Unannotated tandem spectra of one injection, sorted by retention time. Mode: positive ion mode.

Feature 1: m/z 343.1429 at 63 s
91.0475 [3%] 105.0298 [18%] 157.0814 [5%] 163.0724 [100%] 164.0755 [12%] 165.0784 [6%] 209.0272 [4%] 219.0512 [5%] 247.9427 [5%] 260.9907 [7%] 263.0608 [4%] 265.0969 [4%] 283.1692 [4%] 317.0494 [4%] 323.0915 [6%] 326.9362 [4%] 336.1147 [4%] 341.2622 [4%]

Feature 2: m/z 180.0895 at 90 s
83.0798 [5%] 88.9466 [5%] 97.9833 [6%] 115.1324 [7%] 118.0423 [9%] 136.8717 [5%] 143.0872 [5%] 144.0615 [6%] 157.0341 [5%] 161.0572 [7%] 162.0589 [5%] 162.0758 [4%] 163.0258 [5%] 168.0675 [5%] 168.0889 [6%] 171.0842 [100%] 173.0524 [4%] 180.0901 [64%]

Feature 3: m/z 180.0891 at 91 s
105.0305 [7%] 107.0794 [8%] 125.0935 [6%] 136.9195 [4%] 139.9559 [4%] 143.1049 [6%] 151.0381 [4%] 153.0659 [4%] 157.9697 [3%] 162.0763 [6%] 166.0634 [5%] 168.0903 [4%] 171.0836 [92%] 171.9190 [6%] 172.0851 [4%] 174.2144 [4%] 176.9890 [4%] 180.0897 [100%]

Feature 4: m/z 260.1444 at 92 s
86.0918 [3%] 105.0305 [4%] 124.0846 [4%] 125.0926 [7%] 132.0981 [7%] 143.1033 [46%] 162.0745 [5%] 163.0755 [5%] 171.0851 [57%] 180.0899 [100%] 182.0830 [4%] 194.0644 [4%] 199.0608 [7%] 201.9913 [4%] 231.0409 [3%] 231.0725 [4%] 235.0870 [10%] 244.1229 [4%]

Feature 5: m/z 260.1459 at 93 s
125.0932 [31%] 143.1046 [41%] 153.0785 [12%] 155.0265 [7%] 158.9732 [8%] 162.0755 [14%] 171.0819 [49%] 173.0880 [18%] 180.0900 [100%] 188.9904 [10%] 193.0109 [12%] 200.0697 [10%] 201.0069 [10%] 219.0226 [13%] 230.0894 [10%] 237.9404 [11%] 238.9438 [8%] 239.0524 [7%]

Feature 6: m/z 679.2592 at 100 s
184.1014 [5%] 297.0866 [6%] 337.1034 [33%] 338.1135 [19%] 339.1044 [8%] 365.1357 [100%] 366.1372 [11%] 367.1418 [5%] 380.0100 [7%] 392.9040 [7%] 413.9755 [5%] 423.9912 [5%] 480.0449 [6%] 487.9242 [5%] 499.4835 [7%] 507.0929 [5%] 523.8931 [5%] 572.6583 [5%]

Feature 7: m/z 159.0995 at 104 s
78.9918 [7%] 95.0808 [8%] 97.0571 [14%] 98.9846 [6%] 123.0763 [14%] 134.9863 [12%] 141.0883 [100%] 141.1226 [6%] 153.9558 [10%] 157.0242 [9%]

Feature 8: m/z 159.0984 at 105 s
85.0240 [8%] 95.0749 [8%] 97.0595 [25%] 99.0770 [10%] 106.9859 [7%] 111.0694 [7%] 116.9756 [5%] 123.0751 [6%] 124.9994 [21%] 140.9026 [5%] 141.0874 [100%] 149.0587 [7%] 153.9582 [6%]

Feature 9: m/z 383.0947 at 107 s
105.0288 [4%] 178.0901 [8%] 181.0585 [5%] 181.0835 [8%] 185.0387 [4%] 223.0839 [5%] 225.1108 [30%] 226.1187 [6%] 227.0912 [5%] 229.0545 [7%] 234.0840 [5%] 247.0490 [4%] 261.0661 [8%] 339.0766 [5%] 363.3001 [5%] 381.1338 [5%] 381.2520 [6%] 383.0982 [100%]

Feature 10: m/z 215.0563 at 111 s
82.9677 [10%] 105.0276 [6%] 139.0715 [11%] 142.9956 [8%] 145.0692 [8%] 151.0347 [6%] 151.0791 [9%] 162.9848 [9%] 167.0703 [17%] 168.1019 [8%] 169.0896 [10%] 173.0460 [8%] 174.0488 [12%] 181.0660 [12%] 203.0234 [6%] 215.0549 [100%]

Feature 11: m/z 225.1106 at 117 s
105.0325 [8%] 109.1037 [7%] 115.0701 [7%] 151.0746 [6%] 155.9712 [6%] 157.0501 [9%] 165.0538 [6%] 168.0602 [10%] 191.1024 [19%] 200.9656 [8%] 201.0194 [6%] 225.1089 [100%]

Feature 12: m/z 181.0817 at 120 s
82.0717 [7%] 113.9614 [6%] 123.0611 [6%] 125.0603 [12%] 146.0482 [6%] 153.0903 [7%] 154.9294 [6%] 155.0712 [6%] 163.0735 [14%] 181.0815 [100%]

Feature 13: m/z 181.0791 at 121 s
105.0277 [5%] 107.0748 [6%] 107.0858 [7%] 109.0576 [4%] 119.0821 [7%] 139.9612 [5%] 140.9666 [7%] 141.9555 [12%] 145.1028 [5%] 146.0196 [7%] 154.9952 [7%] 157.0563 [6%] 159.9680 [6%] 181.0829 [100%]

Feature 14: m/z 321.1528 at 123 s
147.0928 [6%] 154.0879 [5%] 159.0877 [9%] 161.0155 [6%] 177.1508 [8%] 217.0445 [6%] 231.0522 [5%] 237.0349 [5%] 246.9875 [5%] 249.0794 [11%] 259.1219 [7%] 267.0504 [8%] 290.0563 [6%] 293.1039 [8%] 303.1455 [38%] 304.1363 [13%] 313.0741 [5%] 321.1519 [100%]

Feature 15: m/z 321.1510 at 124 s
116.9848 [4%] 129.0174 [4%] 178.9926 [6%] 199.0629 [5%] 203.0005 [5%] 204.9709 [6%] 221.0954 [4%] 227.0396 [7%] 236.0537 [6%] 241.0339 [5%] 247.0251 [4%] 249.1299 [4%] 298.8895 [5%] 303.1443 [52%] 303.2203 [5%] 304.1426 [24%] 319.1238 [5%] 321.1502 [100%]

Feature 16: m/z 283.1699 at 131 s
89.0548 [87%] 105.0302 [7%] 116.0355 [6%] 131.0686 [7%] 133.0820 [100%] 134.0903 [14%] 170.0504 [5%] 171.0794 [5%] 173.0486 [7%] 175.0945 [6%] 177.1152 [9%] 195.0099 [5%] 225.0401 [5%] 239.1493 [6%] 253.0706 [6%] 265.1429 [8%] 268.0852 [5%] 283.1712 [85%]

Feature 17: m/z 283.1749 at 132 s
89.0533 [39%] 90.0618 [5%] 133.0821 [100%] 136.9173 [5%] 138.0658 [7%] 145.0912 [5%] 177.0880 [8%] 177.1143 [7%] 178.1118 [6%] 195.1236 [6%] 197.0131 [6%] 213.0398 [6%] 230.9828 [7%] 239.1163 [6%] 239.1460 [8%] 265.1394 [8%] 267.1541 [8%] 271.0615 [7%]

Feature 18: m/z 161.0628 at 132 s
105.0297 [5%] 125.0563 [5%] 126.0437 [15%] 137.0459 [4%] 139.0469 [13%] 147.0475 [6%] 148.0097 [6%] 161.0639 [100%]

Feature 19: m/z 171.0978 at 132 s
120.9500 [5%] 125.0504 [5%] 125.0944 [9%] 141.0466 [4%] 142.0559 [12%] 143.0594 [6%] 143.1072 [6%] 151.0704 [7%] 152.9470 [6%] 153.0491 [4%] 154.0749 [5%] 160.0727 [5%] 163.0271 [6%] 169.0500 [5%] 171.0980 [100%]

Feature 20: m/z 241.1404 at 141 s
86.0937 [4%] 101.0491 [4%] 113.0503 [6%] 115.0337 [4%] 124.0217 [3%] 126.0508 [13%] 127.0550 [3%] 181.0870 [4%] 194.0722 [4%] 205.1189 [5%] 207.1456 [4%] 208.9894 [4%] 213.0638 [3%] 217.0762 [5%] 220.0682 [5%] 223.0955 [4%] 227.0588 [3%] 241.1406 [100%]

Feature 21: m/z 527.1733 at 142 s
205.0678 [3%] 239.1029 [3%] 251.1256 [19%] 270.1422 [5%] 283.1531 [6%] 299.1497 [3%] 317.1347 [4%] 321.0823 [5%] 329.0848 [5%] 367.1319 [4%] 391.1064 [4%] 399.0321 [4%] 431.1253 [4%] 465.1943 [4%] 482.1565 [4%] 483.2401 [5%] 525.1634 [4%] 527.1729 [100%]

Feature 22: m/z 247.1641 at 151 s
85.0335 [17%] 141.0903 [18%] 155.1074 [22%] 161.1057 [14%] 163.0276 [15%] 165.1026 [24%] 171.0602 [14%] 175.0909 [13%] 179.1012 [13%] 185.1261 [22%] 198.0649 [13%] 202.1127 [16%] 212.1376 [17%] 213.1083 [18%] 221.0823 [13%] 223.9369 [13%] 231.0885 [13%] 247.1641 [100%]

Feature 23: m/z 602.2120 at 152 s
167.0692 [3%] 181.0445 [3%] 249.1108 [62%] 250.1165 [8%] 251.1227 [4%] 267.1233 [20%] 283.1443 [3%] 329.1062 [3%] 337.0988 [3%] 365.1348 [5%] 369.2272 [2%] 521.1790 [5%] 521.6855 [4%] 590.2010 [4%] 599.3243 [100%] 599.4024 [3%] 600.3279 [25%] 602.2068 [28%]

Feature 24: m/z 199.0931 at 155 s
91.0508 [29%] 99.0415 [9%] 105.0334 [9%] 106.0567 [11%] 109.0616 [7%] 131.0814 [10%] 135.1138 [10%] 140.0431 [10%] 143.0602 [11%] 152.9847 [8%] 154.0994 [13%] 174.9824 [9%] 175.0259 [8%] 181.0640 [14%] 181.0849 [13%] 189.0964 [11%] 196.0801 [9%] 199.0951 [100%]

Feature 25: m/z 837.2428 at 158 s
156.0098 [12%] 158.0108 [2%] 181.0467 [3%] 245.1572 [3%] 249.1136 [14%] 267.1276 [5%] 268.1208 [2%] 284.9653 [3%] 285.0194 [100%] 286.0237 [15%] 287.0174 [39%] 288.0231 [4%] 289.0176 [4%] 537.1573 [2%] 575.2203 [5%] 583.1836 [2%] 731.1033 [2%] 749.9473 [2%]

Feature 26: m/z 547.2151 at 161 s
147.0463 [4%] 217.1542 [5%] 233.0806 [10%] 234.0913 [4%] 267.1558 [5%] 267.1781 [4%] 268.1672 [4%] 275.0935 [7%] 293.1405 [5%] 305.1331 [5%] 307.1537 [13%] 328.1009 [4%] 337.1057 [54%] 338.1086 [17%] 339.1187 [5%] 388.1293 [4%] 545.2015 [23%] 547.2155 [100%]

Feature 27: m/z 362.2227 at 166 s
87.0383 [44%] 89.0556 [79%] 102.0626 [41%] 124.0745 [21%] 133.0832 [100%] 137.0564 [54%] 155.0985 [22%] 163.0766 [90%] 165.0940 [43%] 177.1100 [55%] 186.0540 [29%] 197.1183 [22%] 205.0921 [36%] 221.1393 [45%] 228.1066 [23%] 243.1022 [22%] 273.1073 [24%] 296.1592 [29%]

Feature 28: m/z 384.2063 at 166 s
146.0663 [2%] 166.0888 [3%] 181.0482 [6%] 181.0800 [4%] 183.0827 [3%] 195.1002 [4%] 265.1453 [3%] 267.1149 [6%] 279.1648 [3%] 289.1156 [3%] 323.1821 [3%] 346.6527 [3%] 370.7570 [4%] 381.1825 [4%] 381.6979 [6%] 382.1876 [5%] 382.2315 [5%] 384.2032 [100%]

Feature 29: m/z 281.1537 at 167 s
89.9346 [7%] 99.0388 [15%] 105.0287 [12%] 107.0448 [100%] 121.0617 [10%] 133.0630 [75%] 134.0705 [12%] 147.0760 [46%] 148.0816 [9%] 161.0955 [23%] 185.0428 [9%] 187.1095 [49%] 188.1156 [11%] 245.0755 [10%] 261.0393 [19%] 265.1375 [16%] 267.0426 [9%] 268.0936 [61%]

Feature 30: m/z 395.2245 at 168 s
89.0558 [35%] 121.0615 [15%] 133.0834 [14%] 177.1103 [33%] 179.0770 [19%] 188.1010 [29%] 211.0950 [100%] 216.0986 [15%] 221.1375 [18%] 245.0711 [17%] 263.0725 [15%] 279.1261 [15%] 281.0904 [15%] 309.1750 [14%] 381.0733 [17%] 393.1324 [21%] 393.1921 [74%] 393.2426 [28%]

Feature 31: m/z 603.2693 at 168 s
209.0485 [1%] 227.0610 [5%] 231.0521 [1%] 245.0695 [12%] 246.0729 [2%] 263.0794 [16%] 264.0845 [2%] 267.0695 [1%] 291.1261 [2%] 307.1472 [2%] 337.1070 [2%] 415.1645 [100%] 416.1678 [24%] 417.1680 [4%] 419.1574 [1%] 433.1729 [6%] 434.1777 [2%] 456.1834 [2%]

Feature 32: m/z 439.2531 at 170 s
89.0548 [94%] 133.0815 [100%] 144.0742 [67%] 153.0802 [10%] 166.0887 [20%] 167.1059 [9%] 175.0937 [13%] 177.1094 [64%] 188.0999 [59%] 210.1141 [20%] 221.1414 [19%] 233.0742 [12%] 254.1337 [9%] 265.1412 [15%] 355.1718 [12%] 428.2678 [14%] 437.2128 [12%] 437.2485 [23%]

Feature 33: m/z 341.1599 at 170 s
105.0287 [8%] 125.0958 [12%] 151.1049 [8%] 153.0533 [8%] 163.0714 [53%] 169.0474 [86%] 170.0550 [100%] 171.0621 [13%] 181.0469 [12%] 263.1254 [9%] 267.1535 [12%] 273.1163 [8%] 290.1033 [8%] 291.1278 [13%] 305.1425 [10%] 339.1371 [10%] 339.1783 [28%] 341.1562 [16%]

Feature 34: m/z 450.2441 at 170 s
89.0557 [2%] 133.0842 [2%] 144.0733 [3%] 166.0859 [2%] 177.1087 [3%] 177.1317 [1%] 190.1137 [1%] 210.1119 [1%] 218.1036 [2%] 295.1063 [1%] 334.0919 [1%] 417.2302 [1%] 433.2170 [2%] 439.2477 [2%] 447.2430 [5%] 447.7348 [6%] 448.2388 [3%] 450.2433 [100%]

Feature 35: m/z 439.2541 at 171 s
89.0558 [76%] 93.0634 [15%] 124.0789 [15%] 133.0845 [100%] 144.0707 [36%] 166.0895 [90%] 175.0972 [24%] 177.1099 [56%] 181.0511 [30%] 188.1019 [94%] 210.1158 [38%] 232.1265 [41%] 233.0749 [20%] 265.1430 [18%] 387.0079 [15%] 437.2203 [97%] 437.2528 [72%] 439.2538 [54%]

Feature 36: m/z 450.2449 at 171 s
89.0554 [12%] 102.0610 [5%] 133.0850 [7%] 144.0749 [2%] 155.0978 [6%] 166.0881 [4%] 177.1093 [7%] 188.1029 [2%] 199.1228 [3%] 208.0987 [2%] 210.1129 [4%] 221.1358 [2%] 290.1107 [3%] 420.2493 [2%] 425.7218 [2%] 447.7408 [4%] 448.2397 [4%] 450.2449 [100%]

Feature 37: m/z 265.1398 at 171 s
105.0225 [3%] 122.0825 [2%] 139.0751 [2%] 162.0906 [1%] 173.0865 [1%] 173.1338 [1%] 175.0290 [1%] 179.1175 [1%] 188.0626 [2%] 191.1029 [3%] 209.0929 [1%] 209.1167 [4%] 215.0281 [2%] 249.0753 [1%] 249.1198 [1%] 249.1453 [5%] 258.0824 [1%] 265.1399 [100%]

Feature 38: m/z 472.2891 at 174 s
87.0413 [9%] 89.0548 [65%] 102.0622 [12%] 133.0827 [100%] 149.0963 [8%] 164.1050 [18%] 177.1095 [45%] 199.1277 [11%] 200.1301 [8%] 221.1397 [23%] 233.0802 [19%] 239.1412 [11%] 259.1020 [9%] 283.1495 [9%] 283.1769 [9%] 297.1486 [17%] 469.2775 [10%] 470.2481 [10%]

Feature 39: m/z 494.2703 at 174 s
87.0388 [2%] 89.0543 [3%] 133.0817 [5%] 144.0735 [3%] 151.0357 [6%] 152.0380 [3%] 166.0897 [4%] 222.1376 [2%] 232.1295 [4%] 279.1295 [2%] 283.1550 [2%] 297.1418 [4%] 309.1705 [3%] 483.2718 [3%] 491.2657 [11%] 491.7659 [6%] 492.2584 [5%] 494.2710 [100%]

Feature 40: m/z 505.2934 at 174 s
89.0546 [84%] 133.0826 [100%] 134.0901 [9%] 144.0754 [54%] 166.0879 [76%] 175.0938 [11%] 177.1106 [60%] 181.0494 [9%] 188.1022 [62%] 210.1140 [35%] 221.1379 [24%] 232.1290 [59%] 254.1414 [24%] 276.1545 [11%] 309.1951 [12%] 337.1013 [11%] 502.2643 [15%] 503.2623 [10%]

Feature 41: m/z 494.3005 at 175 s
80.0497 [13%] 87.0390 [17%] 89.0546 [47%] 102.0638 [18%] 111.0681 [8%] 123.0456 [7%] 124.0698 [7%] 124.0912 [9%] 131.0678 [6%] 133.0831 [100%] 144.0741 [8%] 155.0971 [8%] 177.1103 [58%] 199.1248 [18%] 221.1365 [7%] 233.0697 [7%] 239.1430 [6%] 283.1551 [26%]

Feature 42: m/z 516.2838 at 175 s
133.0851 [4%] 144.0731 [3%] 166.0863 [2%] 188.0996 [3%] 191.1430 [3%] 193.1546 [2%] 209.1555 [3%] 211.1748 [2%] 232.1293 [4%] 305.1298 [2%] 309.1804 [2%] 505.2881 [4%] 505.7961 [3%] 506.2882 [2%] 513.2726 [8%] 513.7783 [4%] 514.2866 [5%] 516.2833 [100%]

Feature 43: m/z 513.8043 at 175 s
89.0553 [37%] 133.0818 [35%] 144.0746 [18%] 163.1473 [20%] 166.0919 [30%] 177.1092 [32%] 188.0949 [26%] 191.1418 [68%] 193.1586 [30%] 199.1271 [23%] 209.1541 [100%] 210.1164 [21%] 211.1723 [32%] 232.1255 [38%] 233.0808 [41%] 307.1491 [24%] 505.2944 [29%] 505.7933 [28%]

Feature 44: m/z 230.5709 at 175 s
95.0450 [4%] 105.0289 [100%] 106.0330 [8%] 145.0130 [4%] 149.0568 [30%] 150.0601 [10%] 152.0396 [2%] 160.9851 [12%] 163.0271 [24%] 179.0002 [26%] 181.0350 [13%] 197.0116 [44%] 207.0526 [25%] 208.0498 [2%] 212.1025 [3%] 215.0218 [41%] 216.0246 [2%] 225.0648 [11%]

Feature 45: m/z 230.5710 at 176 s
95.0424 [3%] 105.0289 [100%] 106.0324 [8%] 145.0126 [9%] 149.0577 [21%] 150.0610 [16%] 160.9857 [13%] 163.0247 [13%] 177.0445 [3%] 178.9978 [27%] 181.0394 [13%] 182.0363 [2%] 197.0106 [40%] 198.0099 [2%] 207.0520 [17%] 215.0209 [62%] 216.0282 [3%] 225.0658 [23%]

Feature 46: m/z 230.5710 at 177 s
105.0284 [100%] 106.0317 [11%] 125.0929 [3%] 149.0557 [26%] 150.0612 [9%] 160.9872 [12%] 163.0241 [16%] 171.1048 [3%] 178.9986 [30%] 181.0389 [20%] 197.0107 [44%] 198.0121 [6%] 207.0533 [21%] 208.0597 [6%] 212.0973 [9%] 215.0221 [34%] 216.0289 [5%] 225.0641 [9%]

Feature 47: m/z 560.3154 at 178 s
89.0541 [20%] 90.0577 [7%] 102.0652 [6%] 124.0773 [12%] 133.0815 [53%] 155.0983 [16%] 164.1020 [5%] 177.1101 [42%] 199.1254 [10%] 221.1392 [24%] 247.1320 [6%] 265.1649 [10%] 337.1000 [11%] 349.1598 [7%] 349.1974 [7%] 351.1813 [23%] 557.3024 [11%] 560.3085 [100%]

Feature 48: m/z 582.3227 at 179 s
89.0539 [10%] 124.0780 [4%] 133.0829 [19%] 134.0865 [3%] 166.0878 [6%] 177.1102 [8%] 188.1001 [4%] 265.1538 [3%] 267.1591 [4%] 337.1058 [7%] 421.1619 [5%] 571.3359 [4%] 571.8439 [4%] 579.3088 [8%] 579.8090 [6%] 579.8487 [7%] 580.3386 [7%] 582.3224 [100%]

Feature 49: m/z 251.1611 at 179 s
95.0430 [6%] 133.0612 [8%] 135.0794 [7%] 143.0318 [10%] 145.1027 [6%] 151.0757 [10%] 163.0237 [7%] 166.0815 [7%] 174.9227 [6%] 183.0441 [8%] 193.1214 [7%] 197.0872 [21%] 201.0751 [8%] 210.0715 [9%] 224.9286 [6%] 229.0721 [13%] 233.1109 [9%] 251.1605 [100%]

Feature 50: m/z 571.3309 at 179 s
89.0535 [42%] 133.0804 [39%] 166.0883 [25%] 177.1131 [39%] 181.0461 [15%] 188.0994 [25%] 210.1140 [24%] 221.1379 [34%] 232.1267 [19%] 254.1413 [16%] 285.0753 [15%] 298.1836 [14%] 365.1369 [100%] 365.1921 [15%] 409.1553 [19%] 467.0810 [15%] 569.3325 [18%] 571.3226 [23%]

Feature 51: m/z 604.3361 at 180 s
83.0442 [2%] 89.0521 [2%] 133.0868 [3%] 166.0911 [3%] 177.1115 [4%] 188.1030 [2%] 254.1463 [2%] 263.1228 [2%] 289.1451 [2%] 335.1795 [3%] 337.1068 [3%] 365.1402 [5%] 594.3514 [3%] 601.2588 [2%] 601.3304 [5%] 601.8517 [6%] 602.3739 [3%] 604.3345 [100%]

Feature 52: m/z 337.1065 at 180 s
147.0832 [1%] 163.1379 [1%] 181.0839 [1%] 182.0458 [1%] 183.1012 [1%] 197.1131 [1%] 218.1098 [1%] 232.0857 [1%] 234.1003 [1%] 256.1334 [1%] 261.1050 [1%] 267.0051 [1%] 276.0943 [1%] 282.0868 [1%] 298.1671 [1%] 304.1848 [1%] 335.1838 [30%] 337.1053 [100%]

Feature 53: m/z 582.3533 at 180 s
89.0558 [84%] 102.0643 [26%] 133.0833 [86%] 155.1030 [17%] 164.1018 [15%] 177.1124 [100%] 199.1254 [27%] 221.1385 [19%] 263.1377 [16%] 265.1421 [21%] 265.1733 [18%] 276.1779 [14%] 287.1774 [28%] 325.1435 [18%] 337.1055 [55%] 421.1520 [23%] 571.8333 [17%] 579.3452 [33%]

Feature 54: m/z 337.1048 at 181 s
84.0357 [1%] 149.0535 [1%] 185.0183 [1%] 203.1089 [1%] 217.0404 [1%] 219.1601 [1%] 223.1015 [1%] 230.0632 [1%] 258.1207 [1%] 278.1470 [1%] 299.2139 [1%] 311.0705 [1%] 317.0711 [2%] 317.1158 [2%] 318.1571 [1%] 321.1980 [1%] 335.1851 [18%] 337.1039 [100%]

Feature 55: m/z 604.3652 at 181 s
89.0534 [66%] 102.0616 [20%] 124.0779 [28%] 133.0831 [100%] 177.1096 [100%] 199.1233 [25%] 221.1409 [47%] 243.1477 [34%] 277.1026 [68%] 283.1704 [27%] 289.1353 [23%] 317.1116 [20%] 337.1073 [19%] 349.1963 [18%] 353.1934 [18%] 365.1311 [36%] 601.2640 [21%] 601.8523 [22%]

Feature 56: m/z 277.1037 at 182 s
86.0911 [1%] 97.0219 [2%] 133.0281 [2%] 156.0567 [2%] 176.1509 [1%] 177.0814 [2%] 187.0554 [1%] 198.1373 [1%] 212.0995 [1%] 215.0925 [2%] 222.9871 [1%] 223.0941 [2%] 251.1205 [1%] 258.1163 [2%] 259.0819 [2%] 259.2068 [1%] 275.1272 [2%] 277.1051 [100%]

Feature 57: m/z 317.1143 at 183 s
97.0227 [5%] 105.0269 [10%] 149.0571 [100%] 150.0613 [10%] 158.9970 [3%] 185.0349 [9%] 200.0720 [3%] 249.1458 [3%] 250.0263 [3%] 250.0907 [12%] 259.0860 [4%] 260.0952 [6%] 261.1116 [3%] 267.0388 [5%] 282.1567 [3%] 291.0291 [3%] 298.1758 [3%] 317.1167 [15%]

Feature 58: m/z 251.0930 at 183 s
95.0806 [10%] 97.0232 [12%] 127.0362 [10%] 143.0728 [11%] 158.9923 [10%] 170.0758 [11%] 178.1147 [9%] 181.0446 [10%] 202.1064 [12%] 211.0790 [12%] 219.0180 [16%] 230.0420 [11%] 232.0268 [10%] 237.0295 [25%] 240.0198 [11%] 249.0801 [10%] 249.1464 [24%] 251.0930 [100%]

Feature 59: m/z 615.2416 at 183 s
81.0268 [2%] 105.0293 [2%] 144.0754 [2%] 283.1659 [4%] 287.1565 [2%] 316.1006 [2%] 337.1004 [3%] 338.1046 [2%] 371.0930 [2%] 391.1789 [2%] 403.1703 [2%] 438.0685 [2%] 475.2838 [2%] 588.9265 [2%] 612.2348 [3%] 612.7269 [3%] 613.2371 [7%] 615.2425 [100%]

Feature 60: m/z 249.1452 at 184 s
109.0253 [3%] 135.0756 [4%] 139.0709 [4%] 159.9505 [3%] 160.9469 [3%] 163.1115 [4%] 170.0646 [4%] 176.0789 [3%] 179.0753 [4%] 191.1013 [4%] 202.1034 [4%] 206.1089 [3%] 219.0214 [3%] 228.0339 [4%] 236.1128 [4%] 237.0207 [4%] 237.1113 [3%] 249.1440 [100%]

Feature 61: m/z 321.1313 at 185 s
123.0366 [3%] 125.0534 [2%] 128.9621 [2%] 163.1072 [2%] 185.0990 [2%] 187.0726 [2%] 193.0851 [2%] 219.1399 [3%] 231.0606 [2%] 240.1267 [2%] 244.1196 [2%] 253.0151 [2%] 263.0658 [2%] 270.0988 [3%] 276.0178 [3%] 295.1283 [2%] 319.1160 [29%] 321.1310 [100%]

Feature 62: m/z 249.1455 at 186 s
107.0443 [7%] 134.9911 [4%] 135.0714 [2%] 141.0450 [3%] 151.0741 [3%] 173.0921 [2%] 177.0072 [7%] 189.1251 [3%] 190.0996 [2%] 195.0146 [3%] 201.0948 [3%] 219.0168 [4%] 220.1028 [3%] 228.1221 [3%] 233.1604 [4%] 238.1447 [3%] 240.0673 [2%] 249.1448 [100%]

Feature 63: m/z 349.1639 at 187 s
105.0169 [6%] 107.0467 [7%] 129.0778 [5%] 133.0609 [7%] 200.0778 [5%] 217.0891 [6%] 222.1158 [5%] 246.8922 [5%] 249.1363 [5%] 261.0832 [6%] 264.0779 [5%] 270.0945 [5%] 279.1176 [5%] 287.0825 [6%] 289.1476 [6%] 331.1816 [8%] 347.1845 [25%] 349.1616 [100%]

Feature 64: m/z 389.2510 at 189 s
95.0825 [2%] 193.0730 [3%] 203.1386 [2%] 207.1396 [2%] 226.1204 [2%] 234.0838 [2%] 235.0969 [3%] 264.0080 [2%] 275.1287 [2%] 277.1562 [2%] 295.1160 [2%] 337.1158 [2%] 351.1176 [2%] 364.0354 [2%] 373.1733 [2%] 387.1406 [4%] 387.2497 [2%] 389.2535 [100%]

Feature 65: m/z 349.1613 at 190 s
105.0294 [2%] 109.0555 [2%] 113.1266 [2%] 119.0871 [2%] 133.0931 [2%] 141.1255 [2%] 189.1244 [2%] 233.0784 [4%] 236.0775 [2%] 288.0904 [2%] 297.1195 [2%] 303.2056 [3%] 331.1585 [3%] 333.2018 [3%] 339.6513 [2%] 347.1838 [4%] 347.2321 [2%] 349.1630 [100%]

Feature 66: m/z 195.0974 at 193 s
81.0628 [13%] 101.0546 [18%] 101.0916 [5%] 111.0788 [4%] 127.0388 [6%] 135.0397 [13%] 137.0971 [4%] 142.0242 [6%] 145.0513 [9%] 148.0611 [13%] 148.1015 [4%] 153.9440 [5%] 160.9880 [5%] 163.0277 [4%] 172.0321 [5%] 177.1445 [5%] 184.2022 [4%] 195.0990 [100%]

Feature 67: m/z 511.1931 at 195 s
85.0238 [4%] 124.0786 [5%] 155.1031 [5%] 188.1544 [5%] 199.1288 [5%] 233.0760 [9%] 277.2669 [6%] 310.1232 [5%] 315.1160 [5%] 328.2152 [7%] 337.1681 [5%] 372.8730 [5%] 433.1507 [5%] 471.2182 [5%] 497.1567 [5%] 508.2750 [8%] 509.2679 [23%] 511.1916 [100%]

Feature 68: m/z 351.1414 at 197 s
123.0684 [8%] 159.1106 [8%] 165.0844 [10%] 184.1117 [11%] 192.1398 [8%] 197.0690 [8%] 199.0368 [10%] 205.1227 [11%] 235.1099 [8%] 254.1159 [10%] 277.1755 [10%] 295.2291 [11%] 295.7761 [9%] 315.1560 [12%] 333.1880 [16%] 349.1497 [14%] 349.2003 [81%] 351.1417 [100%]

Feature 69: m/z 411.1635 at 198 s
135.0816 [9%] 149.0878 [9%] 151.1108 [7%] 165.0545 [6%] 165.1224 [6%] 170.1064 [6%] 181.1257 [9%] 193.0803 [6%] 231.1363 [6%] 267.1244 [6%] 291.1160 [6%] 313.2023 [6%] 351.1414 [28%] 352.1381 [8%] 409.1002 [8%] 409.2162 [28%] 409.2556 [23%] 411.1667 [100%]

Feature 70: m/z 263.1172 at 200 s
121.0949 [2%] 139.0339 [6%] 145.0139 [2%] 149.0944 [2%] 157.0995 [3%] 165.9662 [2%] 178.9988 [2%] 179.1497 [3%] 208.0894 [3%] 221.1137 [5%] 221.1518 [2%] 227.1595 [3%] 235.0859 [3%] 237.0032 [2%] 239.0066 [3%] 241.0536 [3%] 261.1108 [100%] 263.1192 [25%]

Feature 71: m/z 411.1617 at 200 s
123.0763 [6%] 125.0943 [7%] 135.0734 [7%] 149.0930 [12%] 181.0842 [6%] 189.1187 [6%] 191.1095 [8%] 211.1338 [6%] 254.0843 [6%] 285.0217 [13%] 287.0237 [7%] 291.1187 [13%] 351.1469 [20%] 375.2133 [6%] 409.0924 [7%] 409.1414 [11%] 409.2545 [38%] 411.1657 [100%]

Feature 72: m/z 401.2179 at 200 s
111.0777 [22%] 113.0157 [16%] 125.0916 [40%] 157.0852 [13%] 163.0692 [16%] 171.0896 [13%] 189.1134 [19%] 217.1470 [23%] 227.1228 [13%] 233.0748 [13%] 239.1366 [14%] 245.1392 [12%] 254.1179 [13%] 387.2463 [21%] 399.0954 [13%] 399.2143 [15%] 399.2973 [38%] 401.2179 [100%]

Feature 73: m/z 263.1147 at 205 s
261.1093 [100%] 263.1163 [29%]

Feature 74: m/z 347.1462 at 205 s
129.0529 [7%] 140.1104 [6%] 155.1044 [7%] 158.0890 [6%] 171.1045 [5%] 173.1216 [5%] 191.0560 [6%] 226.1254 [6%] 229.0566 [5%] 233.1146 [5%] 241.0082 [6%] 258.1043 [12%] 293.2039 [8%] 295.1541 [5%] 295.2193 [7%] 299.1735 [5%] 345.1468 [6%] 347.1447 [100%]

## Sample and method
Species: Homo sapiens
MS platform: maXis
Material: skin
Clinical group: healthy
Project: DrugMetabolism
Keywords: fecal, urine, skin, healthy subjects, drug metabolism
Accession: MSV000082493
